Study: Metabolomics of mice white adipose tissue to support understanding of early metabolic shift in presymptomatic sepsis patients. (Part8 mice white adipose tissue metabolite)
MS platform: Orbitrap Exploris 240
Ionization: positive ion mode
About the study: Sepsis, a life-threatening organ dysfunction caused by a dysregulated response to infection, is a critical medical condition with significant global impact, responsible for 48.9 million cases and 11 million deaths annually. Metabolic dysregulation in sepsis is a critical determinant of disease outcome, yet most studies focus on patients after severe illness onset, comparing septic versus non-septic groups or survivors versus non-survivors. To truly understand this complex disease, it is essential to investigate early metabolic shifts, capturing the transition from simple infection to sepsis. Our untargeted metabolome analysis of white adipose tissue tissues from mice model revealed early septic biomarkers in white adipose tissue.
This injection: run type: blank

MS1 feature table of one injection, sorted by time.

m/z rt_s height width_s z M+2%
224.956 64 3.6e5 4 - -
304.894 65 3.8e5 3 - -
189.073 65 3.4e5 4 1 -
158.964 65 3.4e5 3 - -
236.907 65 1.7e5 3 - -
236.072 65 1.6e5 4 - -
140.068 65 1.1e5 3 - -
203.223 65 7.8e4 5 - -
168.919 65 7.6e4 4 - -
173.078 65 6.0e4 3 - -
125.032 65 5.7e4 4 - -
255.157 65 5.5e4 4 - -
450.824 65 4.8e4 3 - -
129.052 65 3.9e4 3 - -
306.895 65 3.8e4 3 - -
253.910 65 3.6e4 3 - -
185.115 65 3.4e4 4 - -
83.022 65 3.4e4 4 - -
382.837 65 3.4e4 4 - -
314.850 66 6.0e4 7 - -
107.974 66 4.4e4 20 - -
203.053 66 3.8e4 5 - -
335.292 66 3.0e4 5 - -
407.921 67 4.4e4 3 - -
269.976 67 3.8e4 3 - -
80.948 67 2.8e4 3 - -
329.943 68 8.3e4 3 - -
144.997 68 4.9e4 11 - -
212.939 68 3.2e4 4 - -
144.013 68 3.0e4 12 - -
252.144 69 4.9e4 19 - -
118.959 69 3.9e4 78 - -
97.966 70 4.8e4 14 - -
79.956 71 1.5e5 14 - -
96.982 71 8.2e4 14 - -
133.974 71 2.7e4 62 - -
81.954 71 7.4e4 14 - -
146.938 71 4.4e4 60 - -
116.962 71 4.0e4 65 - -
431.818 71 3.0e4 5 - -
258.251 71 2.7e4 68 - -
158.977 72 2.6e4 15 - -
70.065 73 5.1e4 6 - -
87.968 73 4.9e4 62 - -
314.314 73 3.9e4 68 - -
175.119 73 2.9e4 4 - -
135.081 74 2.8e5 3 - -
114.072 74 2.0e5 3 1 -
150.093 74 1.8e5 3 - -
107.086 74 1.0e5 3 - -
253.017 74 9.4e4 3 - -
152.086 74 7.4e4 3 - -
88.070 74 5.3e4 3 - -
89.076 74 4.3e4 3 - -
164.092 76 1.2e5 3 - -
90.948 76 7.2e4 50 - -
239.106 76 3.5e4 7 - -
192.104 77 7.1e4 2 - -
363.790 77 5.2e4 13 - -
265.889 77 4.7e4 14 - -
464.826 77 3.9e4 13 - -
461.830 77 3.8e4 13 - -
505.830 77 3.8e4 7 - -
400.800 77 1.0e5 13 - -
463.808 77 7.1e4 7 - -
460.830 77 6.3e4 7 - -
467.801 77 5.6e4 13 - -
121.105 77 5.1e4 3 - -
463.827 77 4.7e4 7 - -
261.894 77 3.1e4 13 - -
481.819 78 4.6e4 12 - -
160.097 78 4.0e4 4 - -
336.803 78 4.0e4 13 - -
167.091 78 3.8e4 15 - -
262.877 78 3.5e4 13 - -
445.798 78 3.0e4 13 - -
178.107 78 2.8e4 6 - -
480.836 79 8.5e4 13 1 69
418.811 79 6.0e4 13 - -
422.804 79 2.7e4 13 - -
164.948 80 5.6e4 52 - -
246.862 80 5.0e4 13 - -
164.128 80 4.9e4 4 - -
470.811 80 4.3e4 6 - -
464.722 80 4.0e4 13 - -
381.800 80 4.0e4 13 - -
294.884 80 3.6e4 16 - -
481.725 80 3.2e4 13 - -
398.805 80 2.6e4 12 - -
484.828 80 1.0e5 13 1 -
136.953 80 7.7e4 19 - -
318.792 80 5.4e4 13 - -
485.812 80 4.1e4 13 - -
281.876 80 3.1e4 13 - -
180.967 80 3.1e4 15 - -
488.822 80 2.5e4 7 - -
322.879 82 6.2e4 16 - -
192.980 82 2.3e5 4 - -
134.961 82 1.8e5 27 - -
72.937 82 1.0e5 22 - -
115.037 83 4.1e5 4 - -
85.029 83 2.9e5 4 - -
68.130 84 3.4e5 3 - -
203.086 84 3.3e5 6 - -
68.129 84 2.1e5 3 - -
193.151 84 2.1e5 4 - -
257.247 84 1.9e5 282 - -
66.115 84 1.9e5 3 - -
252.897 84 1.2e5 44 - -
281.899 84 1.2e5 12 - -
66.116 84 2.3e5 4 - -
73.969 85 3.9e5 205 - -
118.943 86 1.8e5 37 - -
159.946 86 6.0e4 9 - -
346.009 86 4.4e4 3 - -
241.216 87 2.7e4 96 - -
252.144 88 1.5e5 4 - -
178.107 90 5.4e4 3 - -
132.077 91 3.1e4 4 - -
69.045 92 4.4e5 28 - -
136.953 92 7.8e4 15 - -
96.982 92 7.6e4 152 - -
88.076 93 2.5e5 15 - -
177.956 93 2.0e5 18 - -
79.956 93 1.5e5 154 - -
400.800 93 1.2e5 121 - -
112.051 93 1.1e5 4 - -
114.066 93 8.6e4 155 - -
418.811 93 6.0e4 75 - -
271.897 93 3.7e4 9 - -
389.808 93 3.5e4 9 - -
158.977 93 3.1e4 4 - -
399.804 93 2.6e4 39 - -
252.144 94 2.4e5 4 - -
163.940 94 2.4e5 4 - -
172.992 94 2.1e5 28 - -
484.828 94 2.0e5 11 1 17
470.811 94 1.6e5 3 - -
480.836 94 1.6e5 6 - -
90.971 94 1.5e5 141 - -
482.836 94 1.4e5 3 - -
463.808 94 1.3e5 4 - -
460.830 94 1.2e5 4 - -
467.801 94 1.1e5 31 - -
485.811 94 1.0e5 32 - -
72.961 94 9.3e4 35 - -
481.819 94 8.7e4 4 - -
488.822 94 8.5e4 3 - -
322.879 94 8.3e4 31 1 -
181.951 94 7.6e4 6 - -
164.948 94 7.3e4 26 - -
363.790 94 6.9e4 154 - -
471.795 94 6.8e4 4 - -
495.833 94 6.8e4 3 - -
146.938 94 6.7e4 36 - -
445.798 94 6.7e4 4 - -
461.830 94 6.1e4 4 - -
279.884 94 5.8e4 3 - -
505.831 94 5.6e4 5 - -
180.967 94 5.3e4 7 - -
94.065 94 5.2e4 4 - -
154.982 94 4.6e4 28 - -
144.102 94 4.6e4 9 - -
466.819 94 4.6e4 4 - -
144.997 94 4.5e4 22 - -
281.876 94 4.5e4 9 - -
489.806 94 4.4e4 3 - -
309.870 94 4.4e4 3 - -
294.884 94 4.1e4 16 - -
408.787 94 3.8e4 4 - -
160.961 94 3.8e4 3 - -
465.807 94 3.7e4 5 - -
422.804 94 3.6e4 154 - -
276.873 94 3.5e4 9 - -
487.838 94 3.5e4 3 - -
479.853 94 3.3e4 12 - -
439.785 94 3.2e4 15 - -
478.840 94 3.0e4 9 - -
398.805 94 2.9e4 55 - -
145.930 94 2.8e4 4 - -
293.899 94 2.8e4 7 - -
426.798 94 2.8e4 3 - -
103.050 95 5.0e4 13 - -
150.112 100 5.6e4 4 - -
98.980 103 3.6e4 152 - -
88.076 105 2.4e5 9 - -
174.112 106 4.7e4 4 - -
192.123 106 4.0e4 4 - -
254.139 111 4.5e4 12 - -
149.961 112 5.0e4 38 - -
272.217 113 7.6e4 3 - -
429.824 113 3.3e4 23 - -
167.091 113 3.5e5 17 1 -
159.013 113 1.2e5 39 - -
131.070 113 4.4e4 21 - -
322.916 113 3.9e4 67 - -
431.818 114 1.2e5 25 1 -
102.972 114 2.9e4 21 - -
258.901 114 2.6e4 55 - -
189.073 115 1.4e5 17 1 -
